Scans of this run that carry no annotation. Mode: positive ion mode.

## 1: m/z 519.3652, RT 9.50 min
ProductMz      Int.
-------------------
  79.0547        58
 120.0803        47
 121.0656        47
 127.1485        53
 153.9782        52
 203.1091        53
 215.1324        54
 233.2339        62
 247.2452        47
 257.2561        56
 282.2885        48
 334.1694        47
 335.8831        51
 338.7454        53
 339.2871        55
 341.3297        50
 344.2740        50
 519.3669       100

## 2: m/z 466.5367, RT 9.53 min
ProductMz      Int.
-------------------
  89.0614        10
 101.0704        11
 103.0707         8
 109.0998        13
 122.0979         8
 133.1096         9
 155.0084        13
 176.0673         8
 265.2691         9
 268.3114        10
 292.1182        10
 297.0002        15
 320.1439        12
 403.1739         9
 442.2766         8
 464.4241        11
 464.7665         9
 466.5352       100

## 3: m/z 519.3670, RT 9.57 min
ProductMz      Int.
-------------------
  62.0354        10
  81.0717        15
  89.1178        10
 139.1138        11
 154.0819        13
 181.0813        10
 213.1109        11
 215.0246        10
 222.1544        10
 268.3019        13
 270.3168        17
 343.0029        10
 353.8896        10
 361.2665        11
 363.3456        13
 404.2128        19
 502.4018        12
 519.3655       100

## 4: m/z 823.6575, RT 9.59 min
ProductMz      Int.
-------------------
 184.0734        66
 185.0725        11
 271.1650         5
 279.1245         4
 423.3243       100
 424.3278        16
 441.3352        16
 442.3380        13
 610.4520         4
 640.5176         4
 641.5150         9
 642.5229         5
 761.6887         4
 763.4822         6
 766.5164         5
 802.5847         5
 820.8441         4
 821.6228         5

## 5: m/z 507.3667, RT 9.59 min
ProductMz      Int.
-------------------
  97.1034        18
 136.1149        22
 147.1200        23
 153.0570        18
 171.0602        18
 193.0962        20
 201.1167        23
 211.1362        18
 256.2623        19
 258.2773        19
 314.2796        17
 334.3002        19
 378.2076        19
 406.3536        19
 418.4192        17
 463.3365        20
 487.8539        18
 507.3632       100

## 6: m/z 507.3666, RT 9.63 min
ProductMz      Int.
-------------------
  93.0677         8
  95.0911        11
 109.0979         7
 166.1229         7
 195.0043        10
 195.0993        34
 229.1459         8
 239.2376        12
 251.1308         8
 252.2718         7
 254.2901         9
 313.2709        16
 314.2800         8
 426.1974         9
 505.3255        16
 505.3755         8
 505.4229         9
 507.3676       100

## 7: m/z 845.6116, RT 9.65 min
ProductMz      Int.
-------------------
 132.1026        12
 146.9836        12
 153.0547        12
 184.0758       100
 184.1427        12
 185.0803        22
 194.1170        13
 219.0661        12
 279.0869        23
 297.0976        26
 352.2798        12
 661.6199        13
 781.5065        20
 841.5778        12
 842.2831        13
 842.5081        12
 843.6914        12
 845.6076        93

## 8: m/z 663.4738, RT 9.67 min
ProductMz      Int.
-------------------
 134.0446        17
 152.1115        19
 175.0558        17
 184.0759        17
 200.1197        19
 224.2536        21
 264.2670        30
 280.2612        21
 379.1704        21
 407.2365        20
 495.2630        21
 502.5043        21
 551.3353        22
 591.3679        18
 659.4484        19
 660.6176        21
 661.4667        55
 663.4741       100

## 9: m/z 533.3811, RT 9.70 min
ProductMz      Int.
-------------------
  95.0882         8
 109.1102         7
 111.1098         9
 150.0956         7
 170.0865         7
 195.1005        21
 200.0917         7
 227.1356         7
 251.1288        11
 264.2723        19
 264.3148         7
 284.2856        11
 339.2874        12
 361.2862         7
 361.3132         7
 408.8455         8
 531.3844         8
 533.3813       100

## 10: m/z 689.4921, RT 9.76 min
ProductMz      Int.
-------------------
 124.0850        18
 129.0495        16
 168.8366        16
 184.0730        61
 228.1282        17
 284.2521        17
 351.2142        16
 461.3485        17
 545.3804        21
 557.4034        16
 558.3693        24
 577.5292        16
 599.3757        17
 599.4059        22
 669.4837        28
 670.4690        22
 687.4872        37
 689.4904       100

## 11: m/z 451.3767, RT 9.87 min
ProductMz      Int.
-------------------
  98.0674        47
 105.0723        49
 109.0999        34
 138.1307        47
 148.0860        33
 167.1672        32
 210.1322        37
 212.2324        30
 228.2696        34
 247.2545        32
 258.0059        31
 308.3328        33
 341.3112        41
 353.1755        42
 353.2764        30
 449.1595        30
 449.3786        45
 451.3766       100

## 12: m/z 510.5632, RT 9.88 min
ProductMz      Int.
-------------------
  93.0677        11
 113.0700        20
 168.0782        10
 184.0831        12
 223.1004        13
 227.0968        15
 255.2513        11
 275.2458        13
 283.3382        13
 286.3072        20
 293.0296        10
 325.8099        11
 386.1713        14
 468.2273        10
 507.3531        11
 507.4669        11
 508.5835       100
 510.5634        46

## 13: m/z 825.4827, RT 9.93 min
ProductMz      Int.
-------------------
 184.0754       100
 206.0569        23
 234.0355         9
 260.1010         9
 264.2658        17
 303.9859        10
 304.9906         9
 305.9813        69
 306.9850        20
 307.9832         9
 372.7334         9
 648.4490         9
 667.4764        18
 688.7771        10
 693.5223         9
 770.4848         9
 822.5959        14
 825.4811        27

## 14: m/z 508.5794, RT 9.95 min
ProductMz      Int.
-------------------
  98.9787        12
  99.0815        13
 100.1131        12
 120.1048        14
 142.9446        22
 151.1492        12
 159.1236        14
 207.1340        14
 254.2821        17
 255.2791        11
 281.2966        15
 416.3954        14
 474.2758        12
 489.7906        14
 490.4287        13
 506.4628        13
 506.5541        13
 508.5795       100

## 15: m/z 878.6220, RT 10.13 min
ProductMz      Int.
-------------------
 183.2155        15
 231.1862        18
 264.2650        33
 268.0101        20
 282.2835        24
 310.8443        15
 321.1445        15
 518.4926        56
 519.5034        28
 536.5048       100
 536.5818        15
 667.4935        17
 689.6431        15
 698.5502        32
 699.5737        17
 751.5190        16
 808.5759        19
 810.5958        34

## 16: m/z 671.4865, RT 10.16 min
ProductMz      Int.
-------------------
 110.0718        16
 151.0888        14
 175.1482        29
 250.1640        16
 254.2458        14
 263.1273        13
 321.2516        14
 327.2795        14
 335.2208        17
 339.3131        16
 368.2579        14
 375.2466        23
 377.2556        14
 415.3553        15
 551.3389        16
 668.5317        23
 669.4732        23
 671.4891       100

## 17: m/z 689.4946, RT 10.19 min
ProductMz      Int.
-------------------
  95.0844        19
  97.0640        20
 109.1040        25
 136.1056        27
 185.0685        19
 215.1382        20
 225.1090        18
 331.1672        18
 341.3021        24
 349.2000        30
 352.2309        26
 436.2275        22
 453.3610        18
 519.3621        23
 577.5205        23
 687.4786        50
 687.6415        20
 689.4955       100

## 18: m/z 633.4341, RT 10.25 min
ProductMz      Int.
-------------------
  77.0404         9
  81.0681         9
 106.0731         9
 107.0889        10
 173.1334        10
 175.1086         9
 245.2207         8
 261.2286         9
 341.2672        10
 377.1944        17
 461.3224        18
 462.3427        10
 476.3636         9
 489.3581        31
 545.3549        18
 587.4402         8
 631.4340        14
 633.4365       100

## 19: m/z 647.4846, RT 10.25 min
ProductMz      Int.
-------------------
  86.1018         9
  97.0993         8
 117.0917         9
 163.0015         8
 196.1049         9
 229.1504        17
 257.2520         8
 265.2110         9
 335.2369        16
 337.2725         9
 349.2081        11
 372.2453        15
 376.2540         9
 391.2535        11
 462.3529         9
 644.4730        12
 645.0617        11
 647.4838       100

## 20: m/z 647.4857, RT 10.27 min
ProductMz      Int.
-------------------
  67.0345        17
 101.0745        18
 109.1040        21
 111.1170        19
 125.0947        16
 184.0748        19
 215.1237        16
 236.2368        17
 292.1320        17
 313.2793        31
 333.2183        16
 335.2237        27
 336.2220        15
 354.2598        16
 608.4432        16
 643.4574        27
 645.4794        61
 647.4830       100

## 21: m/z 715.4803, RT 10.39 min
ProductMz      Int.
-------------------
 184.0737       100
 185.0743        30
 227.1212        17
 239.2316        17
 249.1089        21
 311.3004        16
 318.2942        20
 331.1751        16
 332.1163        16
 450.4630        16
 475.5083        16
 510.3871        16
 519.3677        16
 543.4977        18
 575.5024        26
 621.5470        20
 649.4902        16
 715.4783        77

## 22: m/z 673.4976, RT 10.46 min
ProductMz      Int.
-------------------
  95.0851         8
  97.0679         4
 181.0825         5
 191.8414         4
 229.1353         4
 305.1853         5
 335.2270        11
 336.2332         8
 339.2928         6
 390.2198         4
 391.2088         8
 391.2461         5
 446.9965         4
 501.3538        11
 515.3702        10
 563.3868         9
 671.4861        23
 673.4951       100

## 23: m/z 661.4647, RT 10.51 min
ProductMz      Int.
-------------------
  81.0717        13
 138.1307        12
 144.0762        12
 147.1417        11
 153.0522        11
 177.1135        11
 261.1735        12
 321.8251        12
 333.2216        13
 405.1844        13
 405.2275        34
 489.2160        11
 489.3531        23
 551.3991        12
 552.3938        11
 657.6368        11
 659.6332        17
 661.4630       100

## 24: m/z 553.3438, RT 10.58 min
ProductMz      Int.
-------------------
 176.0654        14
 184.0943        14
 206.1353        14
 240.9261        15
 278.2495        14
 298.3528        17
 349.3060        15
 352.3181        14
 380.0088        18
 441.2211        24
 442.2149        16
 482.2606        14
 497.2816       100
 497.3714        15
 498.2816        51
 499.2921        25
 550.6281        44
 551.6337        60

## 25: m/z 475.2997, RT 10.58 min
ProductMz      Int.
-------------------
 120.0828        10
 160.0362         9
 166.0952        10
 251.0471        43
 251.0836        10
 252.0479        18
 269.0543        13
 293.0919         9
 293.1396        11
 307.1103       100
 308.1121        26
 346.2365        11
 363.1732        47
 403.2515        11
 415.3140        11
 428.7344        10
 429.2449        12
 473.4914        15

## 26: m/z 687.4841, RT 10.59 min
ProductMz      Int.
-------------------
  83.0836         9
  83.9975         9
 124.0856         8
 148.0914        10
 155.1081         9
 169.8981         9
 280.7253         9
 331.2372         8
 333.1938         8
 405.2226        15
 420.2902         9
 493.3864        11
 493.4742         8
 515.3735        13
 517.3230         9
 602.4096         8
 617.5093        26
 687.4836       100

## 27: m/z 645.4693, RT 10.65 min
ProductMz      Int.
-------------------
  95.0882         6
 111.1168         5
 117.0572         7
 195.0983         5
 208.0968         6
 208.1370         6
 277.2181         5
 313.2772        13
 319.2303         6
 333.2046        25
 335.2234         5
 336.2216         6
 338.3100         6
 369.2534         6
 389.2290         7
 419.2242         6
 545.3821         5
 645.4683       100

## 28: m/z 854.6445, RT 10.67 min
ProductMz      Int.
-------------------
 116.0827        15
 117.0893        15
 181.0848        13
 184.0764        39
 209.0738        13
 253.0731        18
 274.1415        16
 283.0164        14
 284.0105        14
 377.2101        14
 384.2031        14
 516.3800        14
 715.2737        13
 725.5583        13
 726.5709        14
 785.5963        16
 852.2559        13
 854.6406       100

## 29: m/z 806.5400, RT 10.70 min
ProductMz      Int.
-------------------
 146.9805        34
 147.9868        16
 184.0728        32
 241.0178        15
 263.2335        12
 290.2053        13
 459.3998        12
 549.4821        12
 624.5032        18
 625.5197        25
 666.4655        12
 671.4764        15
 738.5463       100
 739.5482        68
 740.5547        25
 742.2288        12
 803.5630        23
 804.5602        15

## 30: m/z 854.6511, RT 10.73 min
ProductMz      Int.
-------------------
 177.1134        10
 182.0548        10
 231.1528        11
 245.1429        12
 258.1463        10
 259.1502        11
 293.0941        10
 524.3983        10
 582.3633        11
 671.4895        11
 725.5435        12
 738.5386        17
 739.5828        10
 795.5835        10
 851.5613        10
 852.1415        12
 852.4607        10
 854.6459       100

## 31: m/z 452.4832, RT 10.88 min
ProductMz      Int.
-------------------
 109.0958         9
 128.0693         9
 148.0112        10
 158.1603         9
 161.9375        11
 173.0342         9
 200.2045         9
 226.2560        10
 228.2335        14
 256.2580        11
 265.2566        10
 312.0091         9
 319.1244         9
 354.4359        10
 355.3796        10
 436.4814         9
 450.2264        10
 452.4859       100

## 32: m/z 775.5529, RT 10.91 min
ProductMz      Int.
-------------------
 146.9839        21
 184.0731       100
 185.0760        25
 209.0730        13
 266.0401        12
 293.2233        11
 331.3335        12
 371.8977        13
 424.9992        11
 477.3642        18
 590.4742        13
 618.4519        11
 641.5176        22
 771.5688        25
 772.0425        11
 772.6395        16
 773.5646        17
 775.5467        43

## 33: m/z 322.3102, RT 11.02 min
ProductMz      Int.
-------------------
  97.0537        10
  98.0615        11
 110.0598        10
 111.0832        10
 124.0052        10
 175.1124        12
 177.0099         8
 184.0663        10
 189.1058         8
 194.1470         9
 208.1081         9
 237.1201        13
 238.1099         8
 241.1069         8
 248.1206         7
 266.1176        10
 320.1736         7
 322.3080       100

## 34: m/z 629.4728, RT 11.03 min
ProductMz      Int.
-------------------
 201.0486        13
 226.9526        11
 269.2398        13
 298.9763        11
 299.1826        11
 319.2201        20
 321.0297        11
 337.2866        11
 347.3859        15
 355.0676        13
 375.2481        11
 414.0748        11
 447.2312        13
 570.4219        11
 612.5087        12
 627.5540        11
 627.5906        12
 629.4760       100

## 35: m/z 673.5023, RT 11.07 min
ProductMz      Int.
-------------------
 123.1193        17
 333.2088        25
 335.2220        28
 336.2196        30
 340.3058        20
 377.3306        19
 390.2357        17
 391.2520        18
 392.2593        18
 433.2866        23
 533.3781        27
 585.4105        54
 586.4100        30
 588.4332        17
 615.4936        21
 655.4905        37
 671.4838        68
 673.4977       100

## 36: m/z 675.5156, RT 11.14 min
ProductMz      Int.
-------------------
  90.9814        18
 124.0872        16
 198.0554        17
 261.1602        19
 321.2437        16
 323.3278        20
 343.3079        17
 363.2503        17
 392.2694        18
 481.5426        16
 529.3713        18
 533.3764        28
 631.4565        19
 655.4929        24
 671.5610        16
 672.4946        21
 673.5071        37
 675.5205       100

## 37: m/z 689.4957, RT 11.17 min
ProductMz      Int.
-------------------
 118.0813        14
 141.0148        13
 176.0650        16
 235.0105        13
 260.9521        12
 377.0454        14
 382.3171        16
 390.3383        13
 517.3890        35
 518.3831        18
 549.4882        14
 629.4777        13
 631.4913        16
 686.4546        13
 686.6475        14
 687.4208        13
 687.4934        22
 689.4976       100

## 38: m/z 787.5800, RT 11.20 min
ProductMz      Int.
-------------------
  68.0181         9
 119.0860         8
 123.1110         8
 124.0856         8
 129.0930         8
 149.0097         8
 184.0741       100
 185.0761        20
 264.2765         8
 380.7726         9
 503.3128        10
 531.3317         8
 539.3083         7
 600.0992         8
 725.5841         9
 784.5812         9
 785.5983        23
 787.5758        57

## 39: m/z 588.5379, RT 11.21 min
ProductMz      Int.
-------------------
 109.0980        15
 183.1055        22
 261.1354        18
 276.2829        17
 311.2515        15
 333.3022        17
 362.1082        15
 375.9195        17
 392.6790        16
 397.3171        15
 466.5480        21
 478.4130        18
 519.2004        16
 529.5058        18
 546.3612        21
 570.5620        15
 586.5030        17
 588.5388       100

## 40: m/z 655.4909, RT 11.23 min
ProductMz      Int.
-------------------
 131.9931         5
 155.1772         4
 164.0237         5
 309.3325         4
 320.2285         5
 338.2779         5
 339.2826         7
 373.2349         5
 459.3581         4
 493.4160         5
 523.4620         5
 543.3913         5
 588.5409        17
 589.5341         9
 589.5922         7
 590.5386         6
 642.4151         4
 655.4908       100

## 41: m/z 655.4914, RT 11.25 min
ProductMz      Int.
-------------------
  93.0677         4
 103.0789         4
 117.0919         5
 119.0445         4
 176.1546         4
 263.9243         4
 317.2079         7
 319.2287         6
 321.2444         5
 341.3054         5
 354.9226         4
 373.2401        10
 499.3279         5
 537.5264         4
 588.5333        12
 589.5352         6
 652.6815         5
 655.4933       100

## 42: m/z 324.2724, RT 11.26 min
ProductMz      Int.
-------------------
  99.0160         9
 100.0181         9
 110.0593         7
 112.0240        33
 114.0191         9
 128.0648         9
 154.0647        11
 159.0966        12
 186.2213        12
 199.0950         8
 210.1008         8
 224.1529         9
 243.1584         9
 282.1352         8
 282.1986        10
 284.1119         9
 322.3141         9
 324.2723       100

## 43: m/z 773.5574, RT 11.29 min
ProductMz      Int.
-------------------
  98.0967        15
 137.0695        15
 155.1023        15
 156.9472        16
 184.0749       100
 195.0043        18
 242.2781        15
 291.1944        18
 337.2084        15
 349.2334        16
 405.2556        15
 466.9282        17
 509.8420        16
 529.0142        16
 651.5238        15
 770.5565        16
 771.5330        31
 772.0195        17

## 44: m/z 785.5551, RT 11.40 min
ProductMz      Int.
-------------------
  82.9436        10
 146.9834        13
 167.9799         9
 176.1144        11
 178.0269        10
 184.0727       100
 185.0736        16
 219.2036         9
 236.1323        11
 335.2195        11
 542.5011        11
 558.3370        10
 655.5024         9
 666.4695        13
 697.4746        10
 782.5577        14
 783.5827        11
 785.5524        39

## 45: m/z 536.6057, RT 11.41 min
ProductMz      Int.
-------------------
  85.1010        16
 162.0508        17
 251.2080        16
 254.2855        16
 255.2856        20
 262.2535        25
 264.2679        18
 280.2608        25
 281.2975        30
 282.2785       100
 283.2856        30
 284.2838        25
 299.3049        18
 300.3041        28
 334.3611        18
 499.2773        17
 521.5059        16
 536.6042        79

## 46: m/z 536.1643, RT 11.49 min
ProductMz      Int.
-------------------
 147.0665        40
 223.0589        30
 262.2512        64
 281.0498        86
 282.2798        55
 282.3117        41
 299.0614       100
 299.0968        28
 299.3036        46
 300.0638        38
 302.0515        33
 326.9662        27
 344.9717        27
 359.0321        63
 360.0256        31
 415.0322        49
 503.0946        55
 504.1166        27

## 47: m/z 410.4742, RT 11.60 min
ProductMz      Int.
-------------------
  73.0305        15
  80.9520         9
  90.9741        12
 129.1494         9
 137.1050        13
 182.9631         9
 187.2225        14
 193.0885        11
 199.1122        10
 211.0906        12
 289.0524        14
 304.1384        12
 340.1563         8
 356.1976         9
 375.2108        13
 385.1758        10
 408.3590        14
 410.4734       100

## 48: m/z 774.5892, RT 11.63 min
ProductMz      Int.
-------------------
 146.9815        21
 166.0863        19
 178.1709        18
 184.0724       100
 194.9988        18
 205.1100        16
 242.9323        21
 351.9481        18
 477.3219        18
 485.9028        16
 519.9612        16
 575.5104        28
 641.5184        16
 656.5641        21
 717.6229        17
 770.6635        16
 771.5444        25
 772.5150        35

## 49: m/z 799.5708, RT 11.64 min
ProductMz      Int.
-------------------
  99.1137         9
 185.0770        10
 196.1304         9
 207.1865         8
 233.0977         9
 342.8671         9
 445.2383         9
 629.4703        12
 633.5013        12
 641.5035        10
 657.2318         9
 659.5325         9
 676.6105         8
 733.4813         8
 796.5629        12
 796.6340        10
 797.5472        14
 799.5722       100

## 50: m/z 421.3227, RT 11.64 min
ProductMz      Int.
-------------------
 102.0221        12
 135.0065        14
 150.0985        11
 182.0847        11
 195.9856        11
 197.0083        12
 206.0778        11
 207.0903        13
 211.0895        18
 222.0658        12
 224.0896        18
 226.9445        12
 251.1052        12
 279.1284        12
 336.1934        12
 339.0314        12
 392.3559        11
 421.3243       100

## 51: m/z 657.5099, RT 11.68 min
ProductMz      Int.
-------------------
  87.0418        12
  95.0849        12
 102.0666        13
 216.9259        11
 271.9722        11
 317.2141        10
 318.2189        11
 319.1470        11
 339.2890        15
 350.9952        11
 373.2303        14
 396.8389        11
 513.5237        11
 588.5337        11
 591.5117        11
 601.5384        12
 655.4891        43
 657.5120       100

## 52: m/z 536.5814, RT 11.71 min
ProductMz      Int.
-------------------
  90.9780        54
 134.9997        40
 148.0792        41
 149.1357        47
 241.0494        40
 244.1829        41
 259.9132        47
 262.2557        66
 281.3030        93
 282.2793        93
 282.3159       100
 283.2836        47
 284.2961        68
 299.3049        70
 311.9605        41
 336.8064        40
 492.5489        53
 534.5865        76

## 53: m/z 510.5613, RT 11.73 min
ProductMz      Int.
-------------------
  97.0915         7
 212.2353         7
 227.1058         9
 242.2804         8
 254.2822        19
 270.2885         8
 275.1238         8
 282.3214        15
 286.3060        12
 289.7889         7
 381.3300         8
 390.2475         8
 457.7737         7
 486.9411         8
 492.5425        21
 493.5629         9
 508.5804        70
 510.5605       100

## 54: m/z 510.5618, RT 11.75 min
ProductMz      Int.
-------------------
 151.1451        10
 176.0663         9
 254.2886        14
 255.2835        18
 282.3245        14
 284.2998        11
 285.1384         9
 287.1802        11
 298.2973         9
 315.1916         9
 406.8032        10
 415.1773        11
 449.3077        12
 470.4071        10
 492.5453        15
 508.5421        15
 508.5841       100
 510.5596        98

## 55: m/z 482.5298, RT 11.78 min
ProductMz      Int.
-------------------
  99.1136        12
 149.0408        10
 210.0470        11
 242.2758        12
 254.2878        21
 255.2886        19
 256.1257        11
 258.2763        13
 258.8914        10
 266.2903        11
 282.3141        24
 287.0042        11
 403.0628        10
 464.5242        20
 465.5324        19
 479.5870        15
 480.5515        99
 482.5293       100

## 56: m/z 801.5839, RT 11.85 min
ProductMz      Int.
-------------------
 134.1095        15
 184.0735        30
 195.1072        18
 217.1990        16
 266.1380        16
 314.2781        17
 339.2949        19
 403.2546        16
 469.3944        16
 546.4165        17
 574.4093        21
 576.5504        20
 582.6234        15
 589.4421        23
 685.4810        17
 798.6042        17
 799.5700        85
 801.5879       100

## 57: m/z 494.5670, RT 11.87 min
ProductMz      Int.
-------------------
 184.0722         2
 190.2124         2
 226.2505         2
 242.2802         4
 247.9398         2
 254.2889         4
 267.2448         3
 270.3148         4
 271.3206         3
 325.3153         2
 330.8132         2
 378.7687         2
 434.3658         3
 457.4721         2
 477.1305         3
 478.8080         4
 491.3687         3
 494.5663       100

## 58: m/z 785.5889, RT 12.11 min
ProductMz      Int.
-------------------
  97.1031        14
 101.0763        15
 150.0785        14
 184.0732       100
 185.0754        16
 249.2305        15
 500.3757        16
 533.4267        14
 542.5031        21
 575.5021        14
 583.4619        13
 595.9255        13
 600.5256        15
 657.5101        13
 661.4612        14
 782.5513        25
 783.5800        14
 785.5952        63

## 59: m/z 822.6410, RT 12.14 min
ProductMz      Int.
-------------------
 253.0771         6
 265.1395         6
 298.2759         8
 299.0695         6
 316.0525         7
 382.3667         7
 403.9645         6
 409.2757         7
 505.3550         6
 628.6004         9
 629.6049         6
 637.4903         8
 757.5439         9
 818.6407         6
 819.5169         8
 819.6115        12
 820.5871         6
 822.6417       100

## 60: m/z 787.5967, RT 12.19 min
ProductMz      Int.
-------------------
  95.0841        13
  98.9886        14
 124.9965        14
 127.1526        16
 163.1127        13
 184.0749       100
 242.1913        13
 281.1432        12
 320.2285        12
 505.3629        14
 531.3656        17
 533.3431        14
 600.5531        12
 764.0033        13
 783.5869        15
 784.5626        16
 785.5871        46
 787.6012        72

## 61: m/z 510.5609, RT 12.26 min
ProductMz      Int.
-------------------
 150.8444        11
 165.0152        11
 175.0376        17
 177.0738        11
 184.8956        16
 253.7419        15
 258.2734        11
 271.3188        12
 282.2766        17
 282.3204        22
 283.2669        19
 283.3181        11
 359.3438        12
 366.9731        11
 492.5537        14
 507.5625        11
 508.5821       100
 510.5630        61

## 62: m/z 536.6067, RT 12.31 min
ProductMz      Int.
-------------------
 143.1431        11
 176.0746        14
 212.0047        12
 241.0345        12
 244.0032        12
 254.2867        21
 256.2731        11
 282.2815        45
 284.3007        11
 299.3051        12
 311.3120        11
 369.9550        14
 378.3564        12
 426.4536        14
 492.5495        13
 493.5432        18
 533.5516        11
 536.6080       100

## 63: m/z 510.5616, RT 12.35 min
ProductMz      Int.
-------------------
 182.1920         9
 222.0480         8
 253.2613         8
 254.2428         8
 254.2855        23
 257.2961         8
 282.2918        18
 282.3197        12
 283.2896        11
 283.3330        13
 284.2940         8
 286.3039        10
 299.3188        10
 416.7343         9
 492.5521        16
 493.5528        10
 508.5800       100
 510.5610        68

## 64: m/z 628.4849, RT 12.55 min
ProductMz      Int.
-------------------
  95.0858         7
 152.0594         6
 221.2296         5
 229.1462         6
 269.1215         5
 313.2748         8
 337.2796         7
 354.9278         5
 376.0168         6
 453.0836         6
 521.1322         5
 523.5901         5
 560.4987       100
 560.6675         5
 561.5007        28
 561.6799         5
 562.5045        17
 575.5207         8

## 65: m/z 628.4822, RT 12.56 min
ProductMz      Int.
-------------------
 121.1061         5
 147.1139         4
 162.0491         4
 220.9599         4
 284.2901         5
 289.9962         5
 313.2735         7
 326.8413         4
 356.2911         4
 422.4507         4
 442.5239         4
 455.2468         4
 495.8334         5
 559.3720         4
 560.4979       100
 561.3376         5
 561.5015        35
 562.5079        12

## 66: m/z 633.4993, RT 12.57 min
ProductMz      Int.
-------------------
  81.0352        14
 101.0715        11
 125.1047         9
 162.0548        10
 190.0159        10
 254.9951        10
 256.2568        10
 267.1203        12
 336.3940        12
 358.0643        12
 516.5438        11
 561.5013        11
 562.4938        15
 562.5782        12
 563.4968        14
 631.4866        12
 631.6066        17
 633.5033       100

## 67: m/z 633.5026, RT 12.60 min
ProductMz      Int.
-------------------
 167.1120        15
 242.1283        14
 243.2370        11
 269.9957        12
 279.2221        14
 322.2294         9
 337.2664        10
 339.1931        12
 516.4993        11
 533.7908        11
 562.4920        14
 563.5026        13
 578.5040        10
 591.3933        11
 615.5742        14
 630.5488        13
 631.1230         9
 633.5010       100

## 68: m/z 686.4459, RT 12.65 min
ProductMz      Int.
-------------------
  91.0477        16
 144.0759        15
 147.0498        10
 173.1253        14
 258.1555        15
 283.2474        10
 293.1754        10
 299.7365        15
 363.1023        10
 412.3333        12
 503.0380        10
 560.5037       100
 561.4984        28
 562.5728        10
 609.2416        10
 610.7292        10
 684.5372        12
 684.5887        13

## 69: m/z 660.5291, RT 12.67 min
ProductMz      Int.
-------------------
 106.9658        30
 123.0975        34
 135.1174        29
 161.1343        35
 197.0223        31
 206.1122        38
 288.9881        31
 298.0228        30
 366.2316        30
 374.3140        33
 411.3587        33
 461.2603        30
 481.0688        29
 490.4973        34
 523.5304        29
 613.3921        31
 616.3546        30
 660.5278       100

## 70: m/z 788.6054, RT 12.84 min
ProductMz      Int.
-------------------
  98.1005        11
 124.0873        54
 125.0894        10
 162.9579        10
 181.1248        10
 184.0726       100
 186.0835        11
 214.0281        11
 233.0388        10
 263.2326        13
 264.2399        11
 328.2318        10
 493.3340        10
 587.3661        13
 764.4922        10
 785.5957        18
 786.5944        20
 788.5958        26

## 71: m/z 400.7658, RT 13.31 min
ProductMz      Int.
-------------------
 116.9864        15
 125.0036        16
 138.1612        19
 145.1089        16
 173.0263        20
 184.0733       100
 194.0616        14
 223.0530        25
 251.0797        17
 254.1031        16
 264.2667        14
 273.1919        17
 281.1143        16
 283.2647        15
 294.1640        16
 301.1591        16
 321.6862        14
 342.1471        17

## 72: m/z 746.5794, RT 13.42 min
ProductMz      Int.
-------------------
  86.0981        13
  98.1009        16
 102.0581        13
 119.9832        16
 126.0972        15
 147.1128        13
 161.1036        15
 184.0745       100
 221.9380        15
 248.9046        13
 290.0969        16
 301.0014        13
 373.1488        14
 396.2630        15
 470.3029        16
 556.9630        15
 605.5452        29
 606.5731        22

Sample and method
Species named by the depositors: Homo sapiens
Acquired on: maXis
Preparation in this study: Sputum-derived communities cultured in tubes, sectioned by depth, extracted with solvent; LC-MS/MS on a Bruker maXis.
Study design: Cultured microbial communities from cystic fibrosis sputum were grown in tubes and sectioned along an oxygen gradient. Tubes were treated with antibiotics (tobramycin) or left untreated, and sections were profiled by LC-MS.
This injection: material: sputum culture section; treatment: tobramycin
Study: 3D WinCF Tubes
